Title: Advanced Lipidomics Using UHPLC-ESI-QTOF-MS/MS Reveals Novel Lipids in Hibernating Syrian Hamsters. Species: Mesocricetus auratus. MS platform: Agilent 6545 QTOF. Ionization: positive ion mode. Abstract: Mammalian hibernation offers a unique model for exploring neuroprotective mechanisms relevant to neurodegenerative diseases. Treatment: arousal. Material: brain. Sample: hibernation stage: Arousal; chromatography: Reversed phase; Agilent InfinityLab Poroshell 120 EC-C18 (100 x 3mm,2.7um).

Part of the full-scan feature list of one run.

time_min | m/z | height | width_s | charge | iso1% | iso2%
11.26 | 920.309 | 2.8e3 | 6 | 1 | 82 | 59
11.26 | 878.282 | 2.5e3 | 7 | 1 | 81 | 65
11.26 | 279.159 | 8.0e2 | 38 | - | - | -
11.26 | 852.570 | 7.1e2 | 5 | - | - | -
11.27 | 960.470 | 1.8e3 | 12 | 1 | 50 | -
11.27 | 841.649 | 1.6e3 | 14 | 1 | 67 | -
11.27 | 666.638 | 1.1e3 | 15 | - | - | -
11.27 | 758.568 | 1.1e3 | 12 | 1 | 58 | -
11.27 | 936.528 | 7.7e2 | 10 | - | - | -
11.27 | 559.376 | 6.9e2 | 9 | - | - | -
11.29 | 896.684 | 4.3e3 | 6 | 1 | 53 | 15
11.29 | 684.557 | 4.2e3 | 8 | 1 | 50 | 20
11.29 | 689.512 | 3.4e3 | 8 | 1 | 47 | -
11.29 | 437.352 | 3.0e3 | 9 | - | - | -
11.29 | 902.628 | 1.9e3 | 7 | 1 | 64 | -
11.29 | 431.392 | 1.6e3 | 419 | - | - | -
11.29 | 636.591 | 1.2e3 | 7 | 1 | 65 | -
11.29 | 399.355 | 1.1e3 | 45 | - | - | -
11.29 | 618.572 | 1.0e3 | 13 | - | - | -
11.29 | 705.485 | 9.5e2 | 6 | - | - | -
11.29 | 515.348 | 7.0e2 | 18 | - | - | -
11.29 | 711.588 | 6.0e2 | 21 | - | - | -
11.31 | 769.629 | 3.1e3 | 9 | - | - | -
11.31 | 1456.109 | 2.2e3 | 7 | 1 | 102 | 49
11.31 | 343.296 | 2.2e3 | 46 | - | - | -
11.31 | 415.274 | 2.1e3 | 9 | - | - | -
11.31 | 814.513 | 1.9e3 | 11 | 1 | 46 | -
11.31 | 445.381 | 1.7e3 | 59 | - | - | -
11.31 | 870.518 | 1.7e3 | 10 | 1 | 45 | -
11.31 | 818.637 | 1.6e3 | 7 | 1 | 47 | -
11.31 | 857.500 | 1.4e3 | 10 | 1 | 57 | -
11.31 | 1500.071 | 1.2e3 | 5 | 1 | 107 | -
11.31 | 462.293 | 1.2e3 | 10 | - | - | -
11.31 | 830.481 | 1.2e3 | 10 | - | - | -
11.31 | 705.561 | 1.0e3 | 9 | - | - | -
11.31 | 1478.090 | 9.9e2 | 5 | 1 | 109 | -
11.31 | 743.615 | 8.8e2 | 29 | - | - | -
11.31 | 765.576 | 7.5e2 | 14 | - | - | -
11.31 | 471.322 | 6.9e2 | 11 | - | - | -
11.31 | 383.268 | 6.4e2 | 6 | - | - | -
